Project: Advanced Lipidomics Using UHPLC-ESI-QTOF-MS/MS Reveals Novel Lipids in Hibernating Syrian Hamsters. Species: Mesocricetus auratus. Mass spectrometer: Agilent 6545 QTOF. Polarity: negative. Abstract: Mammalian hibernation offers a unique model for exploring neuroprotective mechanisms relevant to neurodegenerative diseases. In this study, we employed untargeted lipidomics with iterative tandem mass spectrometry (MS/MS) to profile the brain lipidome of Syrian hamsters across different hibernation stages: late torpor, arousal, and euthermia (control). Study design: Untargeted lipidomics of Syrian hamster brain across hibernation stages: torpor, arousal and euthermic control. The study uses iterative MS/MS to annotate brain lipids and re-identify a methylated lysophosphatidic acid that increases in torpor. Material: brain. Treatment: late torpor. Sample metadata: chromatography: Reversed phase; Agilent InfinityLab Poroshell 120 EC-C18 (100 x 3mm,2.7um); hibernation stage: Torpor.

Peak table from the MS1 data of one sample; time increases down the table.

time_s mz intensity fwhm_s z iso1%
525 824.585 2.2e3 9 - -
525 988.592 1.9e3 9 1 55
525 874.534 1.7e3 7 1 52
525 681.530 9.8e2 54 - -
525 822.517 8.8e2 10 - -
525 808.592 4.1e3 7 1 42
525 827.601 2.1e3 7 - -
525 906.589 1.5e3 9 - -
525 741.526 9.5e2 10 - -
525 682.533 8.2e2 24 - -
525 813.564 6.8e2 9 1 51
526 902.565 2.4e3 6 - -
526 788.585 2.2e3 7 - -
526 582.368 1.0e3 54 1 50
526 864.609 6.6e2 9 - -
526 825.587 1.2e3 8 - -
527 740.522 2.1e3 10 - -
527 846.525 1.5e3 10 1 52
527 1070.594 8.3e2 8 1 62
527 1112.582 6.7e2 11 1 100
528 765.526 3.3e3 8 - -
528 862.607 3.5e3 8 1 59
528 904.617 1.1e3 9 - -
528 928.528 7.9e2 8 - -
529 470.277 3.2e3 82 - -
530 830.516 1.7e3 17 - -
530 102.974 8.6e2 37 - -
531 831.529 1.1e3 10 - -
531 912.521 8.1e2 15 - -
532 228.938 1.4e3 8 - -
533 786.275 7.6e2 7 - -
533 158.975 1.6e3 14 - -
534 538.510 1.2e3 9 - -
534 669.458 1.0e3 9 - -
534 697.491 9.2e2 12 - -
534 618.429 1.2e3 8 1 52
534 1132.525 7.3e2 8 1 56
534 704.273 7.1e2 8 - -
534 764.293 7.1e2 8 - -
535 621.523 2.5e3 9 - -
535 968.521 2.2e3 8 1 59
535 668.455 1.4e3 8 - -
535 1050.523 1.4e3 7 - -
535 820.775 1.3e3 8 1 63
535 792.744 1.0e3 8 1 66
535 600.288 1.0e3 7 - -
535 807.495 7.9e2 7 - -
535 994.517 6.9e2 8 - -
535 616.430 1.4e3 6 - -
535 696.486 1.3e3 9 - -
535 622.270 1.2e3 8 1 30
535 540.267 1.1e3 9 - -
535 1116.259 8.2e2 7 1 105
535 780.471 6.9e2 5 - -
536 886.518 4.3e3 8 1 54
536 698.512 3.1e3 13 - -
536 313.077 1.3e3 11 - -
536 165.040 1.3e3 11 - -
536 602.511 1.1e3 9 1 28
536 130.943 8.7e2 8 - -
536 223.027 3.9e3 9 1 23
536 752.522 3.0e3 10 1 44
536 1051.526 7.8e2 8 - -
536 576.484 7.2e2 10 - -
537 725.521 1.2e3 9 - -
537 240.060 6.8e2 10 - -
537 780.514 7.0e2 11 - -
537 582.508 6.7e2 10 - -
538 149.009 7.0e2 7 - -
538 239.062 2.6e3 12 - -
538 126.057 8.8e2 5 - -
539 699.514 1.3e3 13 1 31
539 979.611 1.0e3 6 - -
539 828.711 6.9e2 7 - -
539 395.313 2.2e3 39 - -
539 916.529 7.1e2 10 1 62
540 1035.620 4.3e3 7 1 50
540 893.597 2.3e3 7 1 52
540 1117.623 1.9e3 7 1 62
540 624.504 9.9e2 5 1 48
540 776.551 1.7e3 8 1 38
540 975.599 1.5e3 7 1 48
540 519.282 1.1e3 24 - -
540 747.521 1.1e3 7 - -
540 814.608 1.1e3 8 - -
540 847.568 9.5e2 7 - -
540 1057.602 9.3e2 6 1 52
540 1199.626 8.1e2 6 1 60
540 748.487 6.8e2 3 - -
541 815.606 3.9e3 7 1 43
541 890.600 1.7e3 8 1 53
541 765.567 1.6e3 7 1 51
541 811.593 1.6e3 6 1 51
541 897.609 1.5e3 7 1 43
541 791.542 1.5e3 10 - -
541 726.506 1.3e3 7 1 54
541 766.538 1.2e3 12 - -
541 644.501 7.7e2 9 - -
541 853.566 7.7e2 6 1 51
541 774.542 2.3e3 9 - -
542 775.547 3.8e3 9 - -
542 253.216 9.4e2 10 - -
542 848.582 6.6e2 7 - -
542 255.197 6.5e2 13 - -
542 790.539 2.8e3 9 - -
543 715.575 9.9e2 8 - -
544 1120.586 1.8e3 15 - -
544 127.076 1.0e3 61 - -
545 154.946 1.2e3 42 - -
545 1523.173 1.2e3 6 1 109
545 900.574 2.3e3 10 - -
545 769.535 1.0e3 12 - -
545 770.530 9.1e2 12 - -
545 972.558 7.0e2 13 1 58
546 833.453 2.1e3 14 - -
546 639.566 1.0e3 19 - -
546 718.538 8.1e2 11 - -
546 128.035 6.8e2 19 - -
546 850.534 1.7e3 12 - -
546 978.564 9.7e2 15 1 64
546 796.554 9.7e2 13 - -
546 897.565 9.4e2 14 - -
546 221.154 8.5e2 13 - -
547 1526.136 2.4e3 8 1 79
547 819.573 2.0e3 9 1 34
547 890.556 8.0e2 13 - -
547 899.577 7.0e2 13 - -
547 729.468 2.3e3 13 1 46
547 1608.138 1.0e3 8 1 107
548 293.175 3.4e3 59 - -
548 768.531 1.9e3 12 - -
548 1482.088 1.3e3 8 1 100
548 877.554 1.2e3 11 - -
548 811.470 1.0e3 12 1 53
548 851.538 7.0e2 15 - -
548 896.560 1.8e3 13 - -
548 856.528 1.8e3 13 1 58
548 852.526 7.0e2 12 1 59
549 832.534 2.2e3 12 1 34
549 915.455 1.2e3 14 - -
549 687.543 9.1e2 7 - -
549 981.572 7.0e2 9 - -
550 860.541 1.5e3 17 1 53
550 817.573 1.5e3 12 - -
550 914.540 9.0e2 12 - -
550 932.538 7.1e2 14 - -
550 769.602 1.6e3 8 - -
550 942.545 7.5e2 17 - -
550 640.564 6.9e2 14 - -
551 1121.590 1.1e3 15 - -
551 804.575 9.3e2 8 - -
551 833.531 7.6e2 5 - -
551 1020.535 6.8e2 16 - -
551 855.528 6.6e2 10 - -
551 912.533 3.7e3 11 1 50
551 834.456 9.3e2 12 - -
552 938.533 9.5e2 16 - -
552 648.285 8.9e2 9 - -
552 831.591 8.4e2 10 - -
552 768.598 3.2e3 9 - -
552 994.536 1.7e3 10 1 60
552 760.527 1.2e3 11 - -
552 888.622 8.8e2 9 - -
553 1076.540 9.1e2 9 1 66
553 828.620 8.0e2 9 - -
553 829.622 6.8e2 8 - -
553 626.304 6.8e2 7 - -
553 495.441 1.1e3 55 - -
553 628.550 7.5e2 7 - -
553 566.283 7.0e2 9 - -
554 396.392 3.4e3 26 1 17
554 833.512 7.1e2 4 - -
554 113.060 6.8e2 7 - -
554 761.530 6.6e2 10 - -
555 868.608 2.5e3 17 - -
555 724.527 3.5e3 11 1 52
556 840.577 2.8e3 10 - -
556 892.528 1.5e3 26 1 51
556 795.614 6.5e2 7 - -
557 812.603 3.4e3 7 1 45
557 950.612 8.6e2 11 - -
557 762.564 4.6e3 8 1 43
557 727.591 2.6e3 9 1 32
557 974.609 2.2e3 9 1 74
557 790.588 1.9e3 5 1 40
557 529.461 1.6e3 54 1 46
557 806.529 7.8e2 8 1 48
557 974.532 7.3e2 22 1 52
558 841.583 1.4e3 9 - -
558 869.611 1.3e3 17 - -
558 421.297 1.2e3 49 - -
559 1056.611 1.0e3 9 - -
559 810.525 3.4e3 25 1 44
559 854.727 8.8e2 9 - -
560 840.710 9.9e2 12 1 67
560 740.522 8.0e2 11 1 62
560 868.742 6.9e2 10 1 53
560 1148.607 6.5e2 19 - -
560 647.538 3.9e3 11 - -
560 916.569 1.2e3 14 - -
